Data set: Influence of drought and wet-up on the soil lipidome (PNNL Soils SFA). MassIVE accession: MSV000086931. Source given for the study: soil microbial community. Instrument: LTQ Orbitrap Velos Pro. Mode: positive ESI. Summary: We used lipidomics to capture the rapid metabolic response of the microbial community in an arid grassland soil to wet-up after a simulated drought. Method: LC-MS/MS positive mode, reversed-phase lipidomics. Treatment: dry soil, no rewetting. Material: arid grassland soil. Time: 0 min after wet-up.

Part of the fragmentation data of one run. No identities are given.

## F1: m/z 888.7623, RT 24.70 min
571.5333 3
591.2398 6
592.3301 3
594.5190 3
595.5037 4
596.5131 5
597.6007 3
604.4452 2
608.6833 8
609.3043 55
610.2653 100
611.2610 15
828.9263 2
844.7136 3
852.7443 8
853.7625 22
870.7342 80
871.7065 35

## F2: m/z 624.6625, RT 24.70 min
267.2595 13
268.2737 15
269.2868 4
300.3199 34
323.3556 16
324.3579 27
325.3534 9
328.3912 3
356.4142 38
357.3606 3
368.4034 3
588.7621 6
592.6797 6
606.7223 100
607.7161 3

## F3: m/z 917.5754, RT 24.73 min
480.2509 6
503.2433 21
520.2464 5
521.2541 15
547.2325 7
552.2723 30
565.2438 50
579.2587 100
580.2669 19
606.2464 19
607.2542 48
639.2800 87
799.5508 16
843.5383 6
857.5547 3
858.5618 6
885.5506 25
917.5754 14

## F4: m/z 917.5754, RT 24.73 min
579.3059 3
607.3201 5
639.3007 73
640.3163 2
799.6025 3
885.5463 100
886.4769 4
898.9529 2
899.8475 10

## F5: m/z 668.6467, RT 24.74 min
266.3219 5
282.3250 33
283.3250 30
284.3214 4
300.3626 14
301.3361 14
384.4578 8
385.4688 12
386.4548 2
426.5030 6
427.4996 11
428.4584 2
619.7919 10
620.7952 4
631.7582 33
632.7589 14
649.7836 100
650.7020 53

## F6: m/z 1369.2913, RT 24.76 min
427.3192 14
524.6766 12
549.5946 14
811.7507 11
922.7480 15
988.9325 18
1162.1991 14
1242.0704 13
1305.7935 14
1309.0321 15
1309.9335 14
1316.1598 14
1319.0634 15
1333.1638 45
1334.3750 16
1351.0850 100
1352.1616 76
1354.4231 11

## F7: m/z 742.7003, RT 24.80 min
441.4319 4
475.2912 4
476.3252 4
486.4370 6
666.7732 3
679.7754 5
683.9796 5
684.7827 14
686.6747 4
696.7919 4
705.9658 4
706.7396 9
707.6401 5
710.6385 3
714.7232 4
723.6968 47
724.6895 100
725.6301 20

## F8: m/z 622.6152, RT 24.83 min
267.2220 65
295.2419 4
300.2784 5
312.3538 9
323.3201 100
356.3788 10
408.4098 3
593.7463 2
594.7197 3
604.6400 67
605.6468 5

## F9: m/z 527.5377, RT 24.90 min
269.2076 8
273.2029 3
283.2509 8
285.2785 14
289.2485 2
299.1872 11
303.2019 100
317.2130 33
331.3090 2
471.2547 19
508.5480 6
509.4379 20
510.2941 2

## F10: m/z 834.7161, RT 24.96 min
545.4918 4
547.5538 7
563.5098 16
567.6290 3
569.6013 6
798.8619 5
799.7777 9
816.8803 100
817.7308 20

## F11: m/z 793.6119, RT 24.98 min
196.9721 8
355.1842 11
509.3629 3
527.3536 7
601.4968 5
609.6099 4
629.6436 3
657.3676 3
669.6047 4
683.6290 4
711.7015 3
729.5467 5
737.6190 4
743.5784 11
757.6506 4
761.6005 18
762.6617 3
775.7285 100

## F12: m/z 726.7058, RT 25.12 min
432.3772 2
668.6319 8
669.6496 3
670.5839 4
680.7678 2
689.6955 4
690.6990 7
698.7114 2
707.6800 50
708.6917 100
709.7097 9

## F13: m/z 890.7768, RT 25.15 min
259.2740 4
337.3770 4
338.2938 3
573.6615 5
575.6509 4
593.5537 8
594.4957 5
595.6405 12
596.5614 23
597.5536 30
598.5747 7
599.5457 8
612.2763 7
762.7957 4
854.8179 8
855.9064 23
872.8411 77
873.8017 100

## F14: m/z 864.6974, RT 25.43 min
543.5521 5
544.4869 9
545.4895 10
566.4716 8
567.5214 11
568.5709 8
569.4987 9
591.5303 4
596.5845 5
597.5562 13
598.5566 31
599.5481 36
828.8207 8
829.8226 8
832.9360 8
845.8598 6
846.9752 100
847.7675 80

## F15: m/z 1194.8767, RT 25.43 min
548.3358 2
736.7803 2
766.6057 3
773.7190 2
788.2446 2
821.8384 12
839.7665 5
882.7909 3
916.3903 5
1110.1147 2
1135.1959 2
1136.9861 3
1141.0614 3
1159.1459 8
1163.0615 5
1175.5057 3
1177.0067 100
1178.0281 4

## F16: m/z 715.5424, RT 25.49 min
187.0196 7
225.0226 7
227.0265 10
529.4878 14
541.4701 11
565.4740 5
577.4092 5
579.5183 5
591.4427 7
605.4170 6
619.4587 5
633.4515 6
659.4293 7
678.7646 8
679.7081 6
696.7165 100
697.6753 94
698.5912 6

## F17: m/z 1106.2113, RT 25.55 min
296.3294 5
297.3341 2
552.6063 53
553.6095 100
554.6127 53

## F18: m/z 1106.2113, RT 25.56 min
552.7626 52
553.6761 100
554.6066 54

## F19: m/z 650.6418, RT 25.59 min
95.0849 2
266.2835 5
284.2941 7
295.2987 22
322.3458 8
323.3301 24
340.3564 100
351.3609 2
384.3820 3
632.6323 16
650.6369 55

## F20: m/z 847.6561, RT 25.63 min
567.5436 3
569.4225 2
581.4633 6
593.4731 2
595.5649 2
635.4938 5
689.5242 10
691.6799 3
811.8026 8
819.7487 3
829.1863 21
829.8517 100
830.8185 5

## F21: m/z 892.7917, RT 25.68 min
594.4955 6
595.4810 14
596.4959 33
597.5033 42
598.5250 12
599.5234 15
600.5421 4
601.5544 3
857.7772 11
860.9579 2
875.1493 32
875.7823 100
876.5739 2

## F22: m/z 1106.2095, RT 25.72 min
296.3304 4
297.3340 2
552.6063 48
553.6095 100
554.6126 51

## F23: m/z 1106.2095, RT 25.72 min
552.6631 50
553.6445 100
554.6300 49

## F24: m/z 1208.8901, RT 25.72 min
165.0905 95
265.2721 51
301.1702 58
346.7753 55
404.2778 53
431.3230 63
460.4871 53
472.2922 54
621.4551 58
754.9050 63
787.4341 67
825.4420 70
833.0810 52
966.0497 53
987.1719 63
1052.8142 51
1058.8655 61
1190.9425 100

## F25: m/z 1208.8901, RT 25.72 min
664.3645 4
775.7585 4
792.6425 4
835.7474 76
836.6448 3
853.8203 21
856.8540 4
868.8902 4
906.7542 3
915.4111 4
1108.8781 3
1133.0637 6
1149.2212 4
1150.9965 4
1169.2081 3
1173.2175 16
1191.0044 100
1191.9669 4

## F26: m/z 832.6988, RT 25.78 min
397.4531 12
548.6581 5
550.6157 3
566.3577 3
576.6280 9
590.6587 2
772.7407 3
796.9603 6
797.7890 4
800.9446 3
804.8516 2
814.8548 100
815.7773 8

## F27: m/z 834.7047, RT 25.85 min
798.7033 4
802.8714 7
816.7669 100
817.6728 7

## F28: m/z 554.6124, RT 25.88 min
296.3305 11
297.3339 16
298.3372 4
300.3254 1
301.3286 2
535.5995 8
536.6035 6
554.6132 100

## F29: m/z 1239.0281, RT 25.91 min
379.3534 9
397.4250 8
411.3116 19
577.1640 5
595.5307 7
608.2959 4
609.5423 11
793.5815 18
807.7236 7
825.7410 6
1005.8396 4
1023.4220 7
1024.0370 6
1202.9602 8
1204.2117 4
1211.0549 4
1221.0640 100
1222.1278 16

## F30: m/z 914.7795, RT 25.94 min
285.1533 3
311.2390 9
593.4930 8
595.5033 69
597.5826 6
599.6220 6
601.5476 52
615.5285 52
617.5374 49
619.5143 5
621.5360 3
643.4828 8
797.7276 4
879.7194 46
882.8391 3
896.0520 3
896.8618 22
897.7701 100
